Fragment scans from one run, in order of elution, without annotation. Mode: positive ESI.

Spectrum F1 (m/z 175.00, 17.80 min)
51.0232	7
53.0389	8
55.0545	21
59.0493	6
63.0230	12
65.0387	18
67.0543	100
68.0576	6
69.0699	5
71.0491	9
79.0589	9
81.0772	21
83.0929	15
91.0593	16
93.0740	10
95.0533	11
95.0897	14
105.0458	6
107.0866	7
109.1011	48
119.0854	6
121.0283	11
121.0394	6
133.0282	8
135.0439	12
138.9926	8
149.0232	20
163.0387	18

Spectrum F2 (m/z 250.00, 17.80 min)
55.0545	15
56.0497	10
57.0701	24
65.0387	7
67.0543	50
69.0699	7
69.9924	6
71.0491	9
71.0855	21
79.0590	6
81.0772	8
83.0930	6
91.0593	12
93.0741	7
95.0898	13
109.1011	100
110.1044	8
113.0344	7
119.0855	14
137.0960	19
149.0233	6
154.1225	48
155.1065	22
172.1331	5
173.1171	14
200.0664	5
228.2321	7
244.0925	6

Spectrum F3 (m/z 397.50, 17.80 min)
55.0545	23
57.0701	40
59.0606	93
67.0543	58
69.0699	11
71.0491	30
71.0855	38
77.0408	10
79.0590	13
81.0772	15
85.1079	10
89.0657	29
91.0593	27
93.0741	14
95.0897	27
109.1011	100
119.0855	29
121.0647	12
133.0858	23
137.0960	54
155.1065	72
165.0909	17
173.1171	28
227.1275	11
227.2003	12
271.1537	16
307.2238	38
315.1796	10

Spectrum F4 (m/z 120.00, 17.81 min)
50.0154	8
51.0232	7
53.0025	6
53.0389	8
55.0545	29
59.0493	10
65.0387	22
67.0543	100
68.0576	5
69.0699	11
79.0589	24
81.0772	28
91.0593	35
93.0740	4
95.0534	8
105.0458	5
109.1011	10

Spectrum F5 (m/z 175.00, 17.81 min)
53.0389	5
55.0545	19
59.0493	6
63.0231	5
65.0387	11
67.0543	100
68.0576	6
71.0491	8
79.0589	6
81.0772	18
83.0930	12
85.0714	5
91.0593	12
93.0740	7
95.0534	6
95.0897	12
109.1011	49
110.1044	4
119.0854	4
121.0283	6
135.0439	4
149.0232	10
163.0388	8

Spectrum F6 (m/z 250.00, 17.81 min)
55.0545	13
56.0497	10
57.0701	22
65.0387	5
67.0543	50
69.0699	6
71.0491	8
71.0855	19
79.0590	5
81.0772	6
83.0930	5
88.0816	4
91.0593	9
93.0741	6
95.0897	11
109.1011	100
110.1044	8
119.0855	12
137.0960	18
154.1225	45
155.1065	24
155.1257	5
172.1330	4
173.1171	12
228.2320	11

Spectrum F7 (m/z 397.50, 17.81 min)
55.0545	21
57.0701	28
59.0606	59
67.0543	58
71.0491	28
71.0855	30
77.0408	9
79.0590	11
81.0772	10
85.1078	7
89.0657	18
91.0593	22
93.0741	12
95.0897	21
109.1011	100
110.1044	9
119.0855	26
121.0647	10
133.0858	15
137.0960	47
155.1065	74
165.0909	12
173.1171	25
227.1276	7
227.2003	7
271.1537	10
307.2239	32
339.2502	7

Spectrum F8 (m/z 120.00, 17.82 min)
50.0154	10
51.0233	9
53.0025	6
53.0389	7
55.0545	28
59.0493	8
65.0387	20
67.0543	100
68.0576	6
69.0699	10
79.0589	24
81.0772	27
91.0593	31
95.0533	6
105.0459	4
109.1011	9

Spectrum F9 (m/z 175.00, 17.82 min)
53.0389	4
55.0545	18
59.0493	6
65.0387	9
67.0543	100
68.0576	6
71.0491	9
79.0589	5
81.0772	17
83.0929	10
85.0715	4
91.0593	11
93.0741	6
95.0534	5
95.0897	11
109.1011	48
110.1044	4
119.0855	4
149.0232	6
163.0388	5

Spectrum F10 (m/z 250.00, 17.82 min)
55.0545	16
56.0497	9
57.0701	23
65.0387	5
67.0543	51
69.0699	7
71.0491	11
71.0855	21
79.0589	5
81.0771	6
83.0929	6
88.0816	8
91.0593	10
93.0740	6
95.0897	11
102.0936	4
109.1011	100
110.1044	7
119.0854	15
137.0960	20
154.1224	41
155.1064	25
155.1256	4
173.1171	12
228.2319	21

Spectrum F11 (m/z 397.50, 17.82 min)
55.0545	19
57.0701	28
59.0606	42
67.0543	54
71.0491	29
71.0855	27
77.0408	7
79.0589	9
81.0772	9
89.0657	17
91.0593	19
93.0740	10
95.0897	19
109.1011	100
110.1044	10
119.0854	25
121.0647	10
133.0858	13
137.0960	47
155.1064	76
156.1098	7
165.0909	12
173.1171	26
227.1275	9
271.1536	13
307.2238	29
315.1797	7
339.2503	7

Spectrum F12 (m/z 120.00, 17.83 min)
50.0154	10
51.0233	8
53.0025	5
53.0389	7
55.0545	29
59.0493	5
65.0387	22
67.0543	100
68.0576	6
69.0699	8
79.0590	23
81.0772	26
91.0593	33
93.0741	4
95.0534	6
105.0458	4
109.1011	10

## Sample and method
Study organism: Air samples (PM2.5)
Instrument: Q Exactive HF-X
Study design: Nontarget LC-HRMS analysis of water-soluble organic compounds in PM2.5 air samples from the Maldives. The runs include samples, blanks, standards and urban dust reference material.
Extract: water (water-soluble organic compounds)
Material: PM2.5 air particulate
Dataset: MCOH LC-Orbitrap HRMS ESI+ WSOC Dataset
